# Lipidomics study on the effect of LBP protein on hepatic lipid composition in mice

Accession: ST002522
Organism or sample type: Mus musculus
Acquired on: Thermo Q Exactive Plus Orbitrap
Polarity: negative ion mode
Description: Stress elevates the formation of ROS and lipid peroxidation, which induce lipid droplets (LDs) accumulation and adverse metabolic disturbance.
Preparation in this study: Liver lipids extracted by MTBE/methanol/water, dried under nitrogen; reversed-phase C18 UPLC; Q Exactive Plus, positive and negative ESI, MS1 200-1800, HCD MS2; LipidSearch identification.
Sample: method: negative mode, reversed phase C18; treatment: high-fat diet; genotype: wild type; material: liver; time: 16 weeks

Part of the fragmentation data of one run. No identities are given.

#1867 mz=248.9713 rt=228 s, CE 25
87.049 0.01
112.984 0.53
136.908 0.02
146.937 0.01
152.916 0.01
154.972 0.01
168.048 0.01
180.910 0.35
198.921 0.01
203.013 0.01
240.751 0.01
248.971 1.00

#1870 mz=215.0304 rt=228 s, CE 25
214.958 0.01
215.008 1.00
215.046 0.01
215.056 0.01
215.125 0.01

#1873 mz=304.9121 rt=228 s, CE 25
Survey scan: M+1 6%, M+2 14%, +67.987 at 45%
130.982 0.02
146.959 0.16
158.976 0.03
174.954 1.00
248.921 0.02
276.917 0.01
304.911 0.03

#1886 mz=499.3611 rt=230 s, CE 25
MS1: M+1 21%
110.931 0.12
125.095 1.00
158.978 0.10
174.954 0.12
187.095 0.51
243.122 0.47
255.231 0.97
261.133 0.52
294.887 0.43
304.911 0.11
362.877 0.15
499.363 0.36

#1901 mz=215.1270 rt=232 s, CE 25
214.969 0.01
215.008 1.00
215.047 0.01
215.057 0.01
215.126 0.01

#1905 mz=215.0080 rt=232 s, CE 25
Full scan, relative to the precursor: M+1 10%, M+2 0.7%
214.958 0.01
215.008 1.00
215.125 0.01

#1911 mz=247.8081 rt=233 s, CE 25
174.083 0.03
180.033 0.04
229.919 0.06
247.808 1.00

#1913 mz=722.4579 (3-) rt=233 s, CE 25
89.932 0.10
90.951 0.10
93.801 0.09
122.284 0.10
123.062 0.10
168.035 0.09
171.101 0.77
177.925 0.10
226.743 0.36
283.260 0.17
301.526 0.19
304.913 0.16
529.941 0.10
662.436 1.00
2018.101 0.12

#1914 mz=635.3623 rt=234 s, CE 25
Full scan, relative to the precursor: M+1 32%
115.058 0.28
126.903 1.00
168.026 0.31
201.096 0.28
233.810 0.25
271.839 0.25
377.009 0.26
381.181 0.28
534.103 0.27

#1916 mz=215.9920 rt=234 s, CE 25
144.007 0.02
215.991 1.00

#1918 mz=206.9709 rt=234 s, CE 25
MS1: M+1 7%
75.001 0.01
118.991 0.15
121.028 0.03
161.044 0.06
162.981 1.00
163.074 0.01
206.971 0.48

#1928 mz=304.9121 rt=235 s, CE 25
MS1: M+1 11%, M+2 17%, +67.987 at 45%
146.959 0.17
158.977 0.03
174.954 1.00
230.864 0.01
248.921 0.02
276.917 0.02
304.911 0.04

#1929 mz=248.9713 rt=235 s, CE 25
78.981 0.01
112.984 0.57
136.909 0.02
180.910 0.32
180.970 0.01
198.921 0.02
220.903 0.01
248.971 1.00

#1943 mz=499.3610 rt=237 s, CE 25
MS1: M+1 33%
97.064 0.09
105.127 0.07
125.095 0.91
158.976 0.13
164.926 0.09
174.955 0.13
187.095 0.52
226.963 0.14
242.939 0.07
243.122 0.36
255.231 1.00
261.132 0.48
278.913 0.11
294.886 0.45
304.910 0.12
496.588 0.07
499.363 0.43

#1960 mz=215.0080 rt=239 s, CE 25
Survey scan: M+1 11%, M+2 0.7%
215.008 1.00
215.047 0.01
215.057 0.01
215.126 0.01

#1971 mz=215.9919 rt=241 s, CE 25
144.007 0.02
215.992 1.00

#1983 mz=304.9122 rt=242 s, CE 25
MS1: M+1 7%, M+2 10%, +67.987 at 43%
130.982 0.01
146.959 0.18
158.976 0.03
174.954 1.00
229.800 0.01
248.921 0.02
276.917 0.02
304.912 0.03

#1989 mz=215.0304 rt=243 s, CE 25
214.969 0.01
215.008 1.00
215.047 0.01
215.057 0.01
215.127 0.01

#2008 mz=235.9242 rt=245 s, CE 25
87.923 0.08
92.753 0.05
103.918 0.61
104.926 0.05
106.942 0.06
123.945 0.10
124.005 0.08
126.212 0.07
146.937 0.12
168.026 1.00
190.925 0.12
191.917 0.07
227.435 0.15
235.924 0.08

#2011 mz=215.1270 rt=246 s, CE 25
214.959 0.01
215.008 1.00
215.047 0.01
215.057 0.01
215.126 0.01

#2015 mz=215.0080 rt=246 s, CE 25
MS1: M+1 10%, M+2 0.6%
214.969 0.01
215.008 1.00
215.047 0.01
215.057 0.01
215.126 0.01

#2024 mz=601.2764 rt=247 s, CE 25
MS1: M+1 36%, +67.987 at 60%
96.959 0.09
144.894 0.10
313.929 0.09
426.032 0.10
465.301 1.00
507.286 0.13
533.288 0.27

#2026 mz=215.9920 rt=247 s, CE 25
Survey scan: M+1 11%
144.007 0.02
215.992 1.00

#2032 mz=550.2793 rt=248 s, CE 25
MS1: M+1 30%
96.958 0.03
167.981 0.03
195.058 0.03
227.819 0.05
454.388 0.03
465.227 0.05
465.302 1.00
550.278 0.72

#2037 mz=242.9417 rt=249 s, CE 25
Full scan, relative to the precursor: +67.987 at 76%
110.023 0.02
146.959 0.29
174.954 1.00
200.054 0.01

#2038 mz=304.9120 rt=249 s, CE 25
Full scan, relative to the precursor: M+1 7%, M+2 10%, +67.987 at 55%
146.959 0.17
158.977 0.04
174.954 1.00
248.921 0.01
276.917 0.01
304.912 0.03

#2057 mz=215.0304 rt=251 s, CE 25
214.959 0.01
215.008 1.00
215.047 0.01
215.057 0.01
215.126 0.01

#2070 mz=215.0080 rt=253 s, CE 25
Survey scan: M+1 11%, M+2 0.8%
214.969 0.01
215.008 1.00
215.047 0.01
215.057 0.01
215.126 0.01

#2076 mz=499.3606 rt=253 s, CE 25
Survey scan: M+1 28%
78.929 0.08
82.090 0.08
97.065 0.12
119.080 0.09
125.095 0.93
174.954 0.23
187.096 0.58
231.886 0.09
243.122 0.44
255.231 1.00
259.844 0.09
261.132 0.60
278.911 0.09
291.943 0.10
294.886 0.48
304.912 0.13
362.877 0.10
499.360 0.55

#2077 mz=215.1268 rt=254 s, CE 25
214.958 0.01
215.008 1.00
215.047 0.01
215.056 0.01
215.126 0.01

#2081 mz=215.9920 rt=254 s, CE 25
144.007 0.02
215.992 1.00

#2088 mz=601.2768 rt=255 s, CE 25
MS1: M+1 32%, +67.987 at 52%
110.925 0.20
223.162 0.16
465.301 1.00
533.286 0.39

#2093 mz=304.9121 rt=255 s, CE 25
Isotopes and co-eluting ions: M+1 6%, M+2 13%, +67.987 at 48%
126.903 0.01
130.982 0.01
146.959 0.17
158.976 0.04
174.954 1.00
248.920 0.02
276.917 0.02
304.912 0.05

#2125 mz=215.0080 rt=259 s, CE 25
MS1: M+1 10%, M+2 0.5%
214.959 0.01
215.008 1.00
215.047 0.01
215.056 0.01
215.126 0.01

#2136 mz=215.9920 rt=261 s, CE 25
144.007 0.02
215.991 1.00

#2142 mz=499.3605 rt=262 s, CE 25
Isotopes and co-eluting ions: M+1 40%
110.925 0.10
125.095 1.00
158.977 0.08
174.954 0.17
187.096 0.46
243.122 0.40
255.230 0.96
261.132 0.50
278.914 0.09
294.885 0.36
362.878 0.08
499.362 0.41

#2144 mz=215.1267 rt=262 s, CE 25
214.958 0.01
215.008 1.00
215.047 0.01
215.056 0.01
215.126 0.01

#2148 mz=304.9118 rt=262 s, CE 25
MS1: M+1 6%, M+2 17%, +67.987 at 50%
130.982 0.01
146.939 0.01
146.959 0.17
158.977 0.03
174.954 1.00
248.921 0.02
276.917 0.01
304.913 0.04

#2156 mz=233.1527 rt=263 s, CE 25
97.064 0.20
117.843 0.03
136.931 0.10
159.064 0.39
164.924 0.46
165.038 0.09
186.945 0.10
188.941 0.09
199.059 0.04
233.153 1.00

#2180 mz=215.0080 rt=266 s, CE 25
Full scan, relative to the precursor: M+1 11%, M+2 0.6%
214.958 0.01
215.008 1.00
